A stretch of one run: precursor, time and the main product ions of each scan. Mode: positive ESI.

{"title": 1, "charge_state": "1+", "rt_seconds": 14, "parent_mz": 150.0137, "msms": [[62.9822,724],[80.9480,766],[82.9450,766],[90.9766,45],[100.0246,41],[120.0032,999],[128.0193,70],[150.0138,570]]}

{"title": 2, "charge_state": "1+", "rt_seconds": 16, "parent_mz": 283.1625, "msms": [[140.0681,545],[166.0839,999],[283.1624,116]]}

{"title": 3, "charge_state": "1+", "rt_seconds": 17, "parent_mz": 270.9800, "msms": [[62.9821,127],[80.9481,837],[82.9451,70],[96.9219,501],[135.0029,291],[140.0683,243],[212.9747,270],[212.9992,97],[214.0064,999],[234.9816,155]]}

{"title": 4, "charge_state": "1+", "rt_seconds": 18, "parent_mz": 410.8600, "msms": [[80.9481,637],[82.9450,300],[120.0032,235],[135.0023,132],[164.9205,233],[169.9858,999],[177.0246,786],[177.0612,350],[233.0505,211],[234.9816,813]]}

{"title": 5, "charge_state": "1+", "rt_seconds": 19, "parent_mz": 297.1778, "msms": [[104.1070,129],[140.0683,389],[151.0477,42],[164.9311,77],[166.0840,40],[169.9859,46],[180.0996,999],[218.9412,41],[297.1788,110]]}

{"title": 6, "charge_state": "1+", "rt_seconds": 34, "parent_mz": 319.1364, "msms": [[86.0966,819],[87.0997,80],[115.0364,92],[183.1129,109],[201.1234,163],[205.0815,145],[227.0893,999],[228.0915,65],[229.1185,139],[319.1361,788]]}

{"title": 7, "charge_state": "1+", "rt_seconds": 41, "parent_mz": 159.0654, "msms": [[55.9349,229],[56.9427,175],[57.0340,124],[72.9374,835],[90.9478,448],[113.9637,999],[117.9595,216],[128.9508,184],[131.9743,342],[148.9770,123]]}

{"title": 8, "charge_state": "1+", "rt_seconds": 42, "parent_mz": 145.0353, "msms": [[62.9295,161],[84.9599,656],[97.0077,63],[100.1121,190],[102.9703,83],[103.9555,74],[104.0086,46],[121.9662,785],[122.0193,999],[145.0352,144]]}

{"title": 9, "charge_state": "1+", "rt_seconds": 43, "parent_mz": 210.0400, "msms": [[56.9653,183],[84.9600,324],[128.9510,148],[152.1072,496],[169.0173,204],[186.9192,66],[186.9659,204],[187.0279,999],[192.1019,151],[205.0385,387]]}

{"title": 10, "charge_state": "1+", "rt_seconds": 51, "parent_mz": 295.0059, "msms": [[130.0652,208],[148.9909,232],[167.0022,427],[185.0127,413],[230.9631,362],[248.9737,999],[252.9736,81],[253.8828,73],[266.9839,410],[271.9894,168]]}

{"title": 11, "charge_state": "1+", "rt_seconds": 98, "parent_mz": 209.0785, "msms": [[84.9598,999],[102.9702,98],[125.9862,222],[143.9969,211],[149.0597,92],[150.0915,62],[178.0862,72],[209.0792,108]]}

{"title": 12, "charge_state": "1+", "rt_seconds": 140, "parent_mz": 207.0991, "msms": [[84.9598,999],[102.9702,108],[125.9862,299],[143.9968,287],[167.0129,81],[207.0993,95]]}

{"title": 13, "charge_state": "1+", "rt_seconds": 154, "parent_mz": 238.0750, "msms": [[59.0496,350],[197.0483,207],[206.1172,156],[215.0590,999],[233.0695,267],[238.0758,150]]}

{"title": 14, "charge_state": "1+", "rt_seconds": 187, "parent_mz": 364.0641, "msms": [[177.0224,75],[195.0329,370],[213.0435,559],[258.9944,211],[277.0050,999],[282.0103,82],[295.0154,471],[300.0211,367],[318.0310,113],[323.0366,70]]}

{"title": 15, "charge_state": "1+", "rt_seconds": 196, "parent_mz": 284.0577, "msms": [[72.9378,41],[225.0211,44],[243.0310,93],[261.0420,999],[284.0580,220]]}

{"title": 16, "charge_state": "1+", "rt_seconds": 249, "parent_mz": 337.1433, "msms": [[232.9292,49],[255.0901,378],[273.1005,999],[274.1042,43],[291.1112,807],[292.1144,61],[296.1158,240],[314.1285,144]]}

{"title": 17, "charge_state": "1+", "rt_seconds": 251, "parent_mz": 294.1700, "msms": [[84.9600,59],[120.0116,72],[138.0219,999],[262.1808,72],[288.9421,40],[294.1718,203]]}

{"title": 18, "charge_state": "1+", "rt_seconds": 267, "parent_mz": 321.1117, "msms": [[182.9964,183],[201.0068,438],[219.0180,110],[239.0596,74],[257.0693,999],[257.1072,135],[258.0721,70],[275.0796,591],[280.0853,214],[304.2271,82]]}

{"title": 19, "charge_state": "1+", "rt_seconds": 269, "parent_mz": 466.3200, "msms": [[178.1450,42],[226.7429,42],[291.1201,162],[302.2468,631],[396.7502,49],[466.3165,999]]}

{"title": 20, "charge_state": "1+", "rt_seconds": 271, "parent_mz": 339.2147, "msms": [[79.0327,25],[89.9388,26],[121.0653,32],[128.1071,30],[159.0795,29],[234.8068,32],[252.9208,29],[317.2145,31],[339.2141,999]]}

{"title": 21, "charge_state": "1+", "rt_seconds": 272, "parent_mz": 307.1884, "msms": [[84.0443,95],[95.0493,41],[120.0112,99],[130.0498,43],[137.0959,48],[138.0218,999],[307.1874,714]]}

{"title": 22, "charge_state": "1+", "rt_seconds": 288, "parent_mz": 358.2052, "msms": [[57.0703,51],[91.1264,45],[96.9580,43],[109.1014,43],[143.1161,43],[191.9228,43],[248.1591,48],[317.1783,745],[335.1880,999],[358.2051,280]]}

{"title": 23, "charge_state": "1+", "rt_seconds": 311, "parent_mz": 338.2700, "msms": [[65.9538,36],[71.0860,34],[73.9471,36],[159.1176,47],[181.1365,50],[214.9187,59],[232.9276,202],[297.1382,54],[338.2699,999]]}

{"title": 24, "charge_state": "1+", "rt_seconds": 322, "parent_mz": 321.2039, "msms": [[53.0286,30],[59.0404,40],[67.0552,32],[135.0800,41],[206.7549,43],[260.2363,56],[288.2325,308],[289.2351,83],[321.2036,999]]}

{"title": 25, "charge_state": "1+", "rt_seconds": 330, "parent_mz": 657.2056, "msms": [[89.0598,50],[498.1490,45],[557.1628,344],[558.1671,43],[616.1764,999],[617.1782,163]]}

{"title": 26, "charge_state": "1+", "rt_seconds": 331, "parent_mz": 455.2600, "msms": [[107.0857,61],[109.1012,43],[165.0908,46],[193.1219,999],[291.1952,352],[291.2312,155]]}

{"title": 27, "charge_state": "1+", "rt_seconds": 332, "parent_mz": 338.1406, "msms": [[81.0699,76],[84.9596,116],[232.9288,99],[250.9367,61],[295.0993,94],[297.1127,794],[305.2232,73],[315.1249,999],[316.1291,74],[338.1401,377]]}

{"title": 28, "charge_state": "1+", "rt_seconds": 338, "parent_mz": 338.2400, "msms": [[84.9599,79],[232.9281,255],[250.9382,59],[255.9446,61],[305.2243,70],[320.0034,53],[320.2286,59],[338.2362,999]]}

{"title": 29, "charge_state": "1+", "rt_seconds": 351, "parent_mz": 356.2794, "msms": [[147.1169,46],[231.0688,204],[257.0489,88],[275.0587,999],[293.0689,933],[298.0736,63],[309.8988,72],[316.0838,270],[327.2960,44]]}

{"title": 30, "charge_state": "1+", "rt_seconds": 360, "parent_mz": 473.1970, "msms": [[136.9310,177],[154.9415,297],[172.9521,217],[210.9677,250],[228.9784,185],[319.1939,292],[337.2043,202],[360.2213,76],[455.1861,386],[473.1973,999]]}

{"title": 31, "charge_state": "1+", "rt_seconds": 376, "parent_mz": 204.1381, "msms": [[72.9373,55],[113.9637,900],[121.9577,124],[131.9742,271],[154.9902,246],[204.1383,999]]}

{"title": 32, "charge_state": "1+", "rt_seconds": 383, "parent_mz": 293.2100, "msms": [[67.0546,602],[81.0700,873],[93.0699,318],[95.0492,361],[95.0855,999],[109.1008,372],[121.1013,299],[135.1169,295],[275.1996,331],[293.2078,866]]}

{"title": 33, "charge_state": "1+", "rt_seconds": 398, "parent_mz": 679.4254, "msms": [[89.0599,92],[341.1790,999],[342.1831,95],[359.1895,735],[360.1931,74],[377.1993,63],[382.2052,218],[400.2171,89]]}

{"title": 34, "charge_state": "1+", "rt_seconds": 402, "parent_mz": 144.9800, "msms": [[62.9295,221],[103.9556,154],[121.9662,999],[144.9821,147]]}

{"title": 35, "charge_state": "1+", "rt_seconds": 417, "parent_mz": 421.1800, "msms": [[321.2104,491],[339.2203,999],[357.2312,810],[362.2389,136],[375.2431,42],[380.2475,296],[385.2040,109],[403.1697,88],[421.1795,70]]}

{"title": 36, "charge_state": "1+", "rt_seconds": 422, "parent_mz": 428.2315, "msms": [[267.1624,125],[285.1733,999],[286.1769,62],[303.1838,570],[308.1893,214],[324.3261,59],[326.2003,86],[341.2000,221],[387.2054,336],[428.2360,87]]}

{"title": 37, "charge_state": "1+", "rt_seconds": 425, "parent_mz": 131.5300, "msms": [[77.9989,291],[87.0041,999],[88.0042,645],[89.0019,142],[94.0119,65],[97.0095,182],[110.0200,178],[111.0202,189],[113.9637,343],[115.9640,110]]}

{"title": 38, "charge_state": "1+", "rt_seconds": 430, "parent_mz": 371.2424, "msms": [[57.0704,428],[89.0597,258],[111.0800,260],[121.1015,342],[127.1120,361],[133.0159,251],[227.1272,482],[329.2090,777],[331.1355,372],[371.2392,999]]}

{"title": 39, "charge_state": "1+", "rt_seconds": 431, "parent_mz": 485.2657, "msms": [[449.2872,999],[450.2886,113],[485.2631,109]]}

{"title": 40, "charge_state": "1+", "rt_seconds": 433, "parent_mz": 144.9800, "msms": [[62.9295,215],[103.9555,173],[121.9661,999],[144.9821,135]]}

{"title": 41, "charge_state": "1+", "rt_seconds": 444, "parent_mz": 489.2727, "msms": [[112.9909,321],[131.0021,556],[149.0125,463],[187.0280,489],[205.0386,999],[223.0491,365],[228.0540,103],[313.2052,431],[387.2404,724],[443.2683,308]]}

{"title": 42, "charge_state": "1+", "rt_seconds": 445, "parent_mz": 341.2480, "msms": [[81.0701,422],[93.0701,286],[95.0858,394],[119.0856,279],[131.0857,295],[133.1016,300],[145.1013,324],[159.1167,379],[309.2206,294],[341.2449,999]]}

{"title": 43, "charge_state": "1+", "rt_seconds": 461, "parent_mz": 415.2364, "msms": [[295.1936,65],[313.2046,224],[331.2150,81],[336.2203,54],[376.3184,999],[377.3218,514],[378.3257,126]]}

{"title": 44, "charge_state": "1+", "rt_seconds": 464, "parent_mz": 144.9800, "msms": [[62.9295,209],[103.9555,191],[121.9661,999],[144.9821,131]]}

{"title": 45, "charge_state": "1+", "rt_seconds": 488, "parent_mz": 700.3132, "msms": [[659.2871,999],[660.2907,179],[700.3134,105]]}

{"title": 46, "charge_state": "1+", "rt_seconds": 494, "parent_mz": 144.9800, "msms": [[62.9294,224],[103.9555,212],[121.9661,999],[144.9821,135]]}

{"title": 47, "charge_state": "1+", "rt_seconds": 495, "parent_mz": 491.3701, "msms": [[57.0704,49],[67.0547,22],[81.0700,20],[90.9765,64],[95.0856,22],[109.1012,23],[210.1853,469],[227.2121,72],[491.3709,999]]}

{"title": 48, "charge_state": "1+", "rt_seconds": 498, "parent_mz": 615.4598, "msms": [[59.0495,93],[80.9480,38],[109.1014,41],[116.0544,35],[183.0630,87],[252.1487,36],[286.0006,37],[336.6715,38],[597.4499,76],[615.4649,999]]}

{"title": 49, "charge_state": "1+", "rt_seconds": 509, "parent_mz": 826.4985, "msms": [[62.9821,49],[88.9974,354],[162.9068,88],[329.2422,999],[330.2461,110],[432.1909,209],[446.1698,129],[450.2022,47],[476.2167,57],[826.5002,159]]}

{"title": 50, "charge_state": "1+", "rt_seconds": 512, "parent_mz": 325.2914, "msms": [[75.0263,687],[93.0367,999],[107.0524,62],[116.0526,300],[233.8999,73],[261.8940,126],[284.2946,247],[284.9087,49],[325.2914,364]]}

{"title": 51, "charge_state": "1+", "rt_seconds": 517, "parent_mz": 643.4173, "msms": [[57.0339,39],[59.0494,156],[107.0853,44],[249.1093,972],[273.0214,42],[321.2044,62],[365.1931,288],[463.2996,49],[630.4598,42],[643.4154,999]]}

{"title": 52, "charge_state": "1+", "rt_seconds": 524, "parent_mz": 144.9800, "msms": [[62.9294,241],[103.9555,242],[121.9660,999],[144.9820,130]]}

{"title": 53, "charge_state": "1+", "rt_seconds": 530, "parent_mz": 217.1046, "msms": [[133.9295,48],[135.9261,230],[151.9399,92],[152.9388,31],[153.9369,295],[174.9550,37],[175.0979,27],[176.0815,28],[176.9529,137],[217.1045,999]]}

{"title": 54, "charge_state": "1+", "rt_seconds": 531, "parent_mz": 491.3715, "msms": [[71.0857,66],[81.0700,92],[83.0855,93],[93.0695,78],[95.0854,199],[97.1011,62],[109.1011,71],[121.1016,78],[211.1292,199],[491.3708,999]]}

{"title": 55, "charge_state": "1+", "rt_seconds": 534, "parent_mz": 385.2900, "msms": [[80.9481,25],[92.0526,217],[116.0375,23],[144.8964,23],[220.8920,28],[225.1724,25],[246.8044,23],[259.7711,26],[273.0779,23],[385.2921,999]]}

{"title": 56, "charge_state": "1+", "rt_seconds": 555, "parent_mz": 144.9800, "msms": [[62.9295,219],[103.9555,235],[121.9661,999],[144.9821,136]]}

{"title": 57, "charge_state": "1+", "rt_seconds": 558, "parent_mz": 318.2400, "msms": [[82.9744,37],[86.0631,32],[162.8549,39],[183.1734,49],[295.0895,60],[318.2410,999]]}

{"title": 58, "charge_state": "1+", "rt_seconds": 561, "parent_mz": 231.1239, "msms": [[107.0600,91],[148.0868,490],[149.0711,127],[149.0816,81],[174.1270,129],[188.1185,96],[189.0767,93],[189.1137,347],[190.0968,313],[231.1209,999]]}

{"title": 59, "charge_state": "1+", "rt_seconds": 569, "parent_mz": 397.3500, "msms": [[57.0704,124],[71.0861,91],[81.0700,138],[83.0857,155],[85.1012,92],[95.0857,153],[97.1012,100],[109.1010,110],[123.1166,90],[397.3514,999]]}

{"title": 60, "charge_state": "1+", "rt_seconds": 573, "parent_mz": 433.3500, "msms": [[57.0704,64],[95.0855,131],[107.0857,72],[109.1015,69],[149.0241,63],[208.9588,68],[275.2454,76],[280.1279,61],[286.1580,62],[433.3489,999]]}

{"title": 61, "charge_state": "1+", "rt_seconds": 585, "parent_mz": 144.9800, "msms": [[62.9295,218],[103.9555,180],[121.9661,999],[144.9821,157]]}

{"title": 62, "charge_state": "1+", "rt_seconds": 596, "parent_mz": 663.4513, "msms": [[57.0340,72],[57.0703,217],[59.0497,671],[327.0782,311],[383.1408,269],[425.8081,68],[439.2022,577],[495.2655,999],[551.3308,437],[607.3930,241]]}

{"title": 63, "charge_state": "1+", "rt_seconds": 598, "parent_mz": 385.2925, "msms": [[92.0526,65],[115.9638,198],[128.8815,54],[148.1785,67],[313.7710,54],[385.2921,999]]}

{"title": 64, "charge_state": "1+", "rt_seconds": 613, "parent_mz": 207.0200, "msms": [[115.9641,999],[116.9724,49],[133.9746,202],[156.9907,183],[165.9911,60],[184.0015,97],[207.0173,53]]}

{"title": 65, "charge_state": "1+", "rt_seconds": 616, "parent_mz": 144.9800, "msms": [[62.9295,199],[103.9555,167],[121.9661,999],[144.9821,146]]}

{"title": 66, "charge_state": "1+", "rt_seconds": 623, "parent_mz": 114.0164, "msms": [[53.9615,595],[74.0968,999],[79.0546,863],[83.0604,760],[96.0806,953]]}

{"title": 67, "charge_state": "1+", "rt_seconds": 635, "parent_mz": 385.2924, "msms": [[56.9779,54],[96.0915,62],[97.8762,72],[115.9640,294],[123.1171,73],[144.1394,75],[172.9549,69],[381.4411,78],[385.2919,999]]}

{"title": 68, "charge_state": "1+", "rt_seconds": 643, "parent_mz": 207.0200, "msms": [[115.9641,999],[116.9724,41],[133.9746,204],[156.9907,185],[165.9909,64],[184.0015,95],[207.0174,57]]}

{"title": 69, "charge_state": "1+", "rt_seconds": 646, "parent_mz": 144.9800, "msms": [[62.9295,208],[103.9555,185],[121.9661,999],[144.9821,156]]}

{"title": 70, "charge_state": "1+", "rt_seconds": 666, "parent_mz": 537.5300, "msms": [[115.9643,49],[117.9598,64],[281.2946,271],[282.2785,999],[283.2814,84],[299.3054,180],[402.1428,45],[442.2347,56]]}

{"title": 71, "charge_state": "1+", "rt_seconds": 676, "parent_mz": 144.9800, "msms": [[62.9295,203],[103.9555,172],[121.9661,999],[144.9821,151]]}

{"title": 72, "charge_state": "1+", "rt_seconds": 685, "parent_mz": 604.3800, "msms": [[87.0442,319],[115.9639,217],[161.1359,55],[163.0757,64],[177.1275,999],[207.1017,468],[218.2749,58],[219.1386,82],[263.1646,540],[414.7464,62]]}

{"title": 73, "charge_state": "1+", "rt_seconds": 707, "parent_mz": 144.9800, "msms": [[62.9294,274],[103.9555,279],[121.9661,999],[131.9616,44],[144.9820,118]]}

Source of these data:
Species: Mus musculus
Mass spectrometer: Q Exactive
Preparation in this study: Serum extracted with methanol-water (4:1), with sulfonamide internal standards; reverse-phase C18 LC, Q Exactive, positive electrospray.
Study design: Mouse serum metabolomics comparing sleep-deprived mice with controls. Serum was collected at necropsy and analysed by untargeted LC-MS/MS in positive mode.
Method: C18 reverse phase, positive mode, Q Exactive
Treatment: control (no sleep deprivation)
Material: serum
Extract: methanol-water (4:1)
Health: healthy
Strain: C57BL/6N
Dataset: ONR Primary - plasma
Tags: sleep, GNPS, plasma, metabolomics
